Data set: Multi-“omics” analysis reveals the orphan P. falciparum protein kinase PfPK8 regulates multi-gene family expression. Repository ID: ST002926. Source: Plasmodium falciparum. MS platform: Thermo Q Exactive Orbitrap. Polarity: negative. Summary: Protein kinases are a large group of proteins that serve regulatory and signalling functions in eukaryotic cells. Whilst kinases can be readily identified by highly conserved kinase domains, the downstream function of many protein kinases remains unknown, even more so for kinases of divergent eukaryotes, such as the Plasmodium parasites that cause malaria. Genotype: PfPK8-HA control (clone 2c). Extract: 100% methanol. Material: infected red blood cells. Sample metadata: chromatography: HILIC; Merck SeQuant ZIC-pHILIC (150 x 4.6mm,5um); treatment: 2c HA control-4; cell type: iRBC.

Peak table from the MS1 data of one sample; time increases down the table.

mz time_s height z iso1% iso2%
283.290 317 5.8e4 - - -
112.977 319 1.4e5 - - -
91.022 319 1.3e5 - - -
832.601 319 6.7e4 - - -
132.868 319 5.5e4 - - -
91.022 322 1.3e5 - - -
648.629 322 5.3e4 - - -
341.183 325 2.1e5 1 21 -
778.571 325 9.0e4 - - -
781.544 325 4.6e4 - - -
639.518 325 4.6e4 - - -
255.197 326 8.2e4 - - -
112.997 326 8.2e4 - - -
446.085 326 6.2e4 - - -
803.565 326 4.6e4 - - -
91.022 327 1.3e5 - - -
138.056 331 1.4e5 - - -
112.977 332 1.3e5 - - -
112.993 333 1.6e5 - - -
258.134 333 1.2e5 - - -
217.119 334 3.5e5 - - -
255.255 334 9.8e4 - - -
283.290 334 7.5e4 - - -
832.577 335 7.7e4 1 51 -
885.550 335 5.0e4 - - -
187.109 336 1.9e5 - - -
341.147 337 8.8e4 - - -
437.168 338 5.2e4 - - -
130.051 340 5.1e4 - - -
639.518 340 4.9e4 - - -
213.124 343 1.0e5 - - -
311.296 344 5.3e4 - - -
809.575 346 5.2e4 - - -
254.249 346 4.7e4 - - -
392.761 347 4.7e4 - - -
190.583 348 7.1e4 - - -
832.576 350 7.3e4 - - -
94.292 351 5.9e4 - - -
136.040 354 7.7e4 - - -
769.558 355 6.6e4 - - -
112.997 356 9.3e4 - - -
255.255 356 7.1e4 - - -
613.389 358 6.8e4 1 35 -
98.967 358 6.3e4 - - -
438.236 358 6.2e4 - - -
103.015 358 6.1e4 - - -
207.012 358 7.5e4 - - -
851.617 358 6.5e4 - - -
255.197 358 5.6e4 - - -
332.146 363 1.5e5 - - -
112.995 363 7.4e4 - - -
91.022 364 1.2e5 - - -
1012.768 364 5.3e4 - - -
832.601 365 4.9e4 - - -
416.186 376 1.3e5 - - -
181.072 376 4.9e4 - - -
237.080 376 4.7e4 - - -
112.993 378 1.8e5 - - -
834.524 385 5.0e4 - - -
255.255 385 4.8e4 - - -
112.977 388 1.8e5 - - -
255.205 388 4.5e4 - - -
986.751 389 5.1e4 - - -
1014.783 390 5.5e4 1 24 -
134.865 391 4.8e4 - - -
108.996 392 5.3e4 - - -
112.972 392 4.6e4 - - -
312.266 396 8.4e4 - - -
185.112 398 1.2e5 - - -
144.975 398 5.6e4 - - -
836.602 399 5.4e4 - - -
1013.777 400 9.1e4 - - -
112.994 403 1.8e5 - - -
160.949 403 5.0e4 - - -
112.977 410 1.8e5 - - -
719.536 414 6.1e4 - - -
112.977 415 1.6e5 - - -
838.556 415 4.9e4 1 42 -
691.511 416 4.8e4 - - -
255.243 418 5.5e4 - - -
149.082 418 5.3e4 - - -
177.092 419 3.0e5 - - -
250.144 419 6.1e4 - - -
112.979 421 1.6e5 - - -
834.516 422 6.4e4 - - -
283.239 422 4.6e4 - - -
103.999 424 6.7e4 - - -
112.993 425 1.6e5 - - -
100.985 426 1.2e5 - - -
701.511 427 9.0e4 - - -
112.972 427 5.0e4 - - -
835.526 428 2.0e5 - - -
131.091 428 9.2e4 - - -
813.548 428 5.0e4 - - -
112.994 429 2.3e5 - - -
227.225 429 8.1e4 - - -
255.261 429 7.9e4 - - -
859.533 429 7.6e4 1 55 -
392.761 429 7.3e4 - - -
88.040 429 6.8e4 - - -
